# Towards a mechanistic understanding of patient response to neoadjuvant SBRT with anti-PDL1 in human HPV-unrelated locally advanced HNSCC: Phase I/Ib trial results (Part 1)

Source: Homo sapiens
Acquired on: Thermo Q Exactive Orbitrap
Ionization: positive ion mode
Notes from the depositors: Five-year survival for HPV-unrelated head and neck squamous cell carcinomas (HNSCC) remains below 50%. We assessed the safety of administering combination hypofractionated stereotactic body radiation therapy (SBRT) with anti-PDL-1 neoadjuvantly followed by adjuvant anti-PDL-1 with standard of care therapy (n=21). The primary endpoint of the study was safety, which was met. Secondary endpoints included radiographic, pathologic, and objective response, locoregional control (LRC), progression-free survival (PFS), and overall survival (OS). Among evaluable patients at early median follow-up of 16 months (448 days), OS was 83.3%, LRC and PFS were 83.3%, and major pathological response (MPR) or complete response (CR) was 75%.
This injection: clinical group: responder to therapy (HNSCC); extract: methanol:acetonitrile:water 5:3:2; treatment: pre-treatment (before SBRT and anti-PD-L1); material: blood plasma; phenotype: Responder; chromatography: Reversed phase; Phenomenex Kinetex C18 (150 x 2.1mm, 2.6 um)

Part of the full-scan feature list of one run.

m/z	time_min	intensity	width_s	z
846.824	0.62	6.8e5	2	-
676.856	0.62	6.6e5	2	1
710.849	0.62	6.6e5	2	-
737.358	0.62	6.1e5	2	2
854.811	0.62	5.6e5	2	1
189.160	0.62	5.5e5	2	-
914.811	0.62	4.9e5	2	-
669.370	0.62	4.9e5	2	2
642.862	0.62	4.4e5	2	-
907.326	0.62	4.2e5	2	2
948.805	0.62	4.1e5	1	-
242.925	0.62	1.2e7	2	1
174.938	0.62	1.8e6	2	-
310.912	0.62	1.5e6	2	-
530.977	0.62	5.4e5	2	-
285.988	0.62	4.9e5	2	-
922.798	0.62	4.7e5	2	1
258.899	0.62	3.7e5	2	-
219.026	0.63	2.4e6	2	1
420.884	0.63	1.4e6	2	-
327.015	0.63	1.3e6	2	-
488.872	0.63	1.1e6	1	-
269.993	0.63	1.1e6	2	-
556.859	0.63	9.0e5	1	-
624.846	0.63	8.5e5	1	-
692.834	0.63	7.7e5	1	-
760.821	0.63	7.0e5	1	-
255.978	0.63	6.8e5	2	-
828.808	0.63	5.4e5	1	-
361.009	0.63	5.3e5	2	-
395.002	0.63	5.1e5	2	-
462.990	0.63	4.6e5	2	-
422.881	0.63	4.4e5	1	-
104.107	0.63	1.8e7	2	1
216.923	0.63	6.5e6	2	1
134.019	0.63	2.0e6	2	-
352.897	0.63	1.4e6	2	-
233.001	0.63	7.2e5	1	-
284.910	0.63	6.5e5	2	-
120.003	0.63	6.4e5	2	-
300.004	0.63	5.2e5	2	-
232.896	0.63	5.2e5	2	-
259.027	0.63	5.1e5	2	-
354.894	0.63	4.9e5	2	-
428.997	0.63	4.2e5	2	-
203.052	0.64	7.3e7	2	1
162.112	0.64	5.3e7	1	1
114.067	0.64	5.1e7	1	1
90.056	0.64	1.1e7	2	1
184.094	0.64	9.0e6	1	1
225.034	0.64	8.9e6	2	1
136.048	0.64	8.5e6	2	-
147.076	0.64	7.7e6	4	1
191.040	0.64	7.0e6	2	1
383.116	0.64	5.7e6	2	1
169.058	0.64	4.3e6	3	1
120.066	0.64	3.4e6	3	1
244.079	0.64	2.6e6	2	1
164.029	0.64	2.3e6	2	-
135.003	0.64	2.2e6	5	-
271.040	0.64	1.8e6	2	-
165.013	0.64	1.7e6	2	-
104.993	0.64	1.5e6	2	-
147.113	0.64	1.0e6	3	-
151.048	0.64	9.2e5	2	-
102.055	0.64	8.1e5	4	-
208.891	0.64	7.7e5	2	-
125.021	0.64	7.5e5	1	-
76.077	0.64	7.4e5	1	-
106.050	0.64	7.3e5	4	-
169.986	0.64	7.2e5	2	-
328.998	0.64	7.2e5	2	-
176.103	0.64	6.7e5	3	-
177.025	0.64	6.6e5	2	-
214.006	0.64	6.0e5	1	-
152.032	0.64	5.9e5	3	-
410.856	0.64	5.9e5	1	-
148.935	0.64	5.7e5	1	-
316.986	0.64	5.7e5	1	-
342.868	0.64	5.6e5	1	-
148.004	0.64	5.2e5	3	-
249.107	0.64	4.7e5	1	-
339.027	0.64	4.6e5	2	-
131.053	0.64	4.5e5	4	-
220.067	0.64	4.3e5	2	-
96.922	0.64	3.8e5	2	-
412.853	0.64	3.7e5	1	-
140.068	0.64	2.3e7	1	1
132.077	0.64	1.3e7	1	1
74.061	0.64	1.2e7	1	1
129.066	0.64	1.0e7	1	1
145.047	0.64	7.8e6	2	1
80.949	0.64	4.8e6	4	-
148.060	0.64	2.2e6	3	1
94.066	0.64	2.0e6	1	-
82.946	0.64	1.8e6	4	-
74.097	0.64	1.6e6	5	-
261.011	0.64	1.5e6	2	1
206.894	0.64	1.1e6	1	-
156.042	0.64	1.1e6	1	-
318.970	0.64	1.0e6	1	-
146.081	0.64	8.6e5	2	-
192.024	0.64	8.3e5	2	-
198.862	0.64	7.3e5	1	-
320.967	0.64	6.6e5	1	-
122.027	0.64	6.5e5	2	-
196.865	0.64	6.3e5	1	-
248.999	0.64	6.1e5	1	-
138.906	0.64	5.1e5	4	-
198.085	0.64	4.8e5	2	-
155.043	0.64	4.3e5	3	-
256.820	0.64	4.3e5	1	-
140.903	0.64	4.1e5	1	-
376.928	0.64	3.7e5	1	-
116.071	0.65	8.3e7	2	1
70.066	0.65	4.4e6	2	-
138.055	0.65	4.1e6	2	1
83.022	0.65	2.6e6	2	-
138.053	0.65	1.8e6	2	-
160.034	0.65	1.6e6	1	-
146.118	0.65	1.4e6	2	-
160.037	0.65	1.1e6	1	-
121.072	0.65	5.8e5	1	-
118.087	0.65	1.2e8	2	1
204.123	0.65	2.1e7	1	1
144.102	0.65	1.3e7	2	1
160.133	0.65	4.2e6	1	-
259.079	0.65	3.8e6	1	-
212.999	0.65	2.9e6	1	-
226.045	0.65	2.1e6	1	-
333.115	0.65	1.7e6	1	-
270.958	0.65	1.6e6	1	-
277.089	0.65	1.4e6	2	-
102.067	0.65	1.3e6	4	-
247.042	0.65	1.1e6	2	-
119.016	0.65	1.0e6	1	-
495.168	0.65	9.1e5	1	-
248.976	0.65	8.4e5	1	-
186.112	0.65	7.8e5	1	-
158.118	0.65	6.8e5	1	-
272.955	0.65	6.5e5	1	-
187.058	0.65	6.3e5	1	-
139.050	0.65	5.9e5	2	-
87.045	0.65	5.8e5	2	-
569.205	0.65	5.8e5	1	-
189.073	0.65	5.4e5	1	-
267.058	0.65	5.0e5	1	-
110.060	0.65	4.8e5	1	-
163.053	0.65	4.8e5	2	-
234.981	0.65	4.7e5	1	-
229.118	0.65	4.2e5	1	-
351.126	0.65	4.2e5	1	-
394.073	0.65	4.0e5	1	-
219.097	0.65	4.0e5	1	-
119.084	0.65	3.9e5	2	-
86.097	0.66	2.4e8	1	1
72.082	0.66	3.6e7	1	1
182.081	0.66	2.8e7	1	1
150.058	0.66	1.2e7	1	1
169.036	0.66	8.9e6	1	-
130.050	0.66	8.1e6	4	-
165.055	0.66	7.2e6	1	-
136.076	0.66	5.9e6	1	-
137.046	0.66	5.8e6	1	-
130.086	0.66	4.1e6	2	1
133.032	0.66	4.1e6	1	-
102.128	0.66	2.1e6	1	-
218.139	0.66	2.1e6	1	-
159.028	0.66	1.9e6	1	-
123.044	0.66	1.7e6	1	1
229.155	0.66	1.6e6	1	-
104.053	0.66	1.3e6	1	1
176.066	0.66	1.3e6	1	-
87.094	0.66	9.0e5	1	-
215.016	0.66	8.8e5	1	-
119.049	0.66	8.7e5	1	-
172.977	0.66	8.2e5	1	-
148.097	0.66	7.7e5	2	-
261.058	0.66	6.7e5	1	-
201.076	0.66	5.1e5	2	-
132.102	0.66	7.5e7	2	1
173.078	0.66	9.6e5	2	-
167.013	0.66	9.5e5	2	-
205.097	0.66	9.4e5	2	1
76.040	0.66	8.4e5	14	-
241.031	0.66	8.2e5	3	-
148.043	0.66	8.1e5	2	-
217.105	0.66	7.4e5	2	-
658.741	0.66	5.6e5	1	-
261.131	0.66	5.1e5	1	-
154.990	0.66	4.4e5	2	-
84.082	0.66	4.1e5	28	-
126.022	0.66	4.0e5	4	-
182.985	0.66	3.7e5	2	-
166.086	0.67	7.2e6	2	1
636.759	0.67	3.5e6	2	1
188.071	0.67	7.9e5	2	-
84.045	0.67	6.9e5	11	-
310.976	0.67	5.8e5	3	-
745.872	0.67	3.8e5	1	-
631.803	0.68	2.8e6	2	1
323.011	0.68	2.3e6	2	1
142.948	0.68	1.0e7	3	-
164.930	0.68	4.9e6	2	-
614.777	0.68	7.4e5	4	1
222.889	0.68	6.5e5	2	-
124.938	0.68	4.1e5	3	-
183.975	0.68	4.0e5	3	-
262.907	0.69	2.7e6	2	-
79.022	0.69	1.6e6	8	-
240.925	0.69	9.7e5	3	-
382.865	0.69	7.6e5	2	-
114.092	0.69	4.8e5	12	-
120.966	0.69	4.1e5	5	-
699.866	0.70	2.0e6	4	1
729.840	0.70	5.2e5	3	1
98.985	0.71	2.7e7	5	1
140.011	0.72	6.6e6	5	1
131.011	0.72	1.1e6	5	-
88.076	0.72	5.6e5	10	1
659.834	0.73	5.8e6	5	1
148.043	0.73	9.4e5	6	-
371.101	0.73	8.2e5	79	-
127.039	0.73	5.2e5	15	-
113.060	0.73	5.0e5	13	-
146.027	0.74	8.6e5	6	-
123.056	0.74	4.2e5	51	-
281.922	0.79	1.2e6	2	1
322.949	0.79	5.0e5	3	1
242.982	0.80	2.7e6	3	1
236.998	0.80	6.2e5	3	1
291.951	0.80	6.1e5	2	1
219.966	0.80	4.9e5	3	-
473.949	0.81	5.4e5	2	1
166.053	0.81	6.0e5	5	-
238.092	0.81	5.3e5	5	1
437.972	0.82	6.7e6	4	1
182.081	0.82	2.6e6	7	-
393.983	0.82	1.5e6	4	1
165.055	0.82	5.9e5	7	1
435.977	0.82	3.9e5	4	1
215.016	0.83	5.7e7	5	1
407.043	0.83	2.4e6	5	1
409.019	0.83	1.4e6	7	-
256.043	0.83	4.0e5	5	-
158.017	0.83	3.8e5	4	-
111.008	0.83	6.6e6	4	1
402.088	0.83	1.7e6	4	1
139.003	0.84	1.2e7	4	1
230.990	0.84	2.2e6	5	1
136.076	0.84	5.5e5	8	1
210.061	0.84	9.1e7	4	1
193.034	0.84	3.1e7	4	1
129.018	0.84	2.8e7	4	1
147.029	0.84	2.3e7	4	1
175.024	0.84	2.0e7	4	1
132.102	0.84	1.1e7	9	1
157.013	0.84	6.5e6	4	-
68.998	0.84	1.2e6	4	-
87.008	0.84	5.2e5	4	-
308.021	0.85	2.0e6	4	2
615.035	0.86	6.2e5	7	-
212.008	0.87	1.6e6	7	1
74.097	0.90	6.3e5	39	-
113.060	0.90	4.9e5	39	-
104.107	0.91	2.1e6	3	1
745.871	0.95	6.2e5	7	1
102.034	1.02	1.4e6	21	-
167.013	1.02	5.0e5	28	-
182.985	1.02	4.1e5	33	-
158.003	1.02	4.2e5	34	-
111.040	1.07	5.4e5	31	-
110.020	1.09	5.4e5	30	-
94.046	1.09	5.1e5	21	-
166.086	1.15	3.2e6	20	1
120.081	1.15	1.7e6	22	1
154.990	1.15	4.6e5	33	-
113.964	1.25	3.8e5	36	-
90.527	1.27	8.4e5	35	-
99.532	1.27	5.0e5	34	-
87.081	1.38	2.5e6	20	-
105.091	1.38	1.2e6	20	-
69.071	1.40	5.3e5	20	-
554.175	1.44	4.2e5	35	-
84.081	1.47	3.8e5	16	-
367.892	1.53	5.0e5	18	-
145.050	1.56	5.6e5	67	-
127.039	1.56	4.8e5	53	-
113.060	1.56	4.3e5	7	-
505.906	1.57	8.0e5	16	-
652.732	1.59	6.5e5	12	-
84.081	1.64	3.8e5	6	-
84.081	1.69	4.8e5	4	-
76.040	1.70	7.8e5	51	-
673.813	1.71	6.4e5	3	-
674.808	1.71	5.9e5	3	1
614.776	1.71	1.8e8	3	1
632.786	1.71	1.9e7	3	1
487.872	1.71	3.7e6	3	-
318.958	1.71	6.3e5	4	-
646.801	1.71	3.7e5	3	1
360.967	1.72	3.8e7	6	1
655.802	1.72	2.8e6	3	1
674.833	1.72	7.1e5	3	1
631.802	1.72	1.5e8	13	1
233.055	1.72	5.8e5	4	1
205.097	1.73	1.5e7	2	1
188.070	1.73	1.3e7	2	1
818.865	1.73	8.7e6	1	1
794.840	1.73	7.4e5	2	1
146.060	1.73	6.3e5	1	-
129.055	1.73	4.0e5	2	-
239.149	1.73	3.9e5	1	-
181.072	1.73	3.0e6	1	1
178.134	1.73	1.0e6	2	-
659.834	1.74	6.4e6	9	1
636.758	1.74	4.4e6	3	1
367.892	1.74	7.4e5	2	-
300.201	1.74	4.8e5	1	-
505.907	1.74	3.5e6	1	1
488.880	1.74	1.8e6	2	1
104.107	1.74	1.3e6	2	1
344.228	1.74	8.2e5	2	1
223.063	1.74	8.1e5	77	-
113.060	1.74	5.9e5	16	-
554.175	1.74	5.2e5	3	1
227.175	1.74	5.0e5	2	1
533.938	1.74	4.6e5	1	-
237.087	1.74	4.1e5	3	1
195.123	1.74	3.9e5	14	-
247.144	1.75	5.7e6	2	1
118.087	1.75	1.5e6	4	1
246.170	1.75	1.1e6	2	-
111.040	1.75	7.7e5	3	-
94.046	1.75	7.0e5	7	-
388.254	1.75	6.5e5	2	1
253.164	1.75	5.9e5	2	-
102.034	1.75	1.7e6	8	-
154.990	1.75	7.1e5	7	1
167.013	1.75	4.5e5	3	-
486.864	1.76	1.0e7	2	-
503.891	1.76	2.1e6	2	1
130.159	1.76	8.8e5	2	1
508.846	1.76	5.2e5	2	-
223.154	1.76	4.9e5	2	-
432.280	1.76	3.7e5	2	-
139.075	1.77	2.8e6	3	1
129.102	1.77	1.5e6	2	-
195.087	1.78	1.4e7	2	1
265.118	1.78	2.2e6	2	1
664.058	1.78	4.1e5	2	-
222.133	1.78	1.4e6	2	-
163.057	1.78	5.6e5	2	-
224.080	1.78	4.8e5	2	-
737.619	1.78	4.3e5	2	-
737.507	1.78	3.8e5	1	3
187.096	1.79	1.2e8	2	1
227.089	1.79	1.8e7	2	1
205.107	1.79	1.4e7	2	1
129.055	1.79	5.8e6	2	1
111.044	1.79	3.2e6	2	1
147.065	1.79	2.3e6	2	1
101.060	1.79	2.2e6	2	-
169.086	1.79	8.2e5	2	-
83.050	1.79	7.4e5	2	-
243.063	1.79	5.8e5	2	-
84.058	1.79	5.2e5	5	-
180.065	1.79	4.9e5	2	-
138.055	1.80	5.5e5	3	-
114.092	1.82	1.3e7	3	1
218.211	1.82	3.7e5	3	-
572.766	1.83	1.1e6	4	1
445.861	1.83	5.7e5	4	-
286.201	1.83	5.3e5	3	1
245.138	1.83	7.4e6	2	1
589.792	1.83	1.4e6	4	-
122.547	1.83	7.5e5	4	-
285.130	1.84	3.3e6	2	1
308.206	1.84	2.2e6	2	1
263.149	1.84	1.8e6	2	1
87.081	1.84	1.6e6	3	1
110.020	1.84	1.5e6	5	-
280.175	1.84	7.1e5	2	1
139.018	1.84	4.3e5	7	-
128.107	1.85	3.2e6	2	1
167.085	1.85	1.9e6	2	1
177.091	1.85	1.0e6	2	-
137.132	1.85	4.1e5	3	-
86.097	1.85	3.8e5	14	-
278.196	1.85	4.7e6	2	1
105.091	1.85	2.2e6	3	1
153.091	1.85	1.4e6	3	1
179.106	1.85	1.0e6	2	1
522.355	1.85	9.3e5	8	1
76.040	1.85	8.6e5	17	-
177.073	1.85	8.4e5	3	2
256.169	1.85	8.4e5	2	1
659.834	1.85	6.3e5	3	1
288.217	1.85	6.2e5	2	1
104.107	1.85	5.1e5	3	-
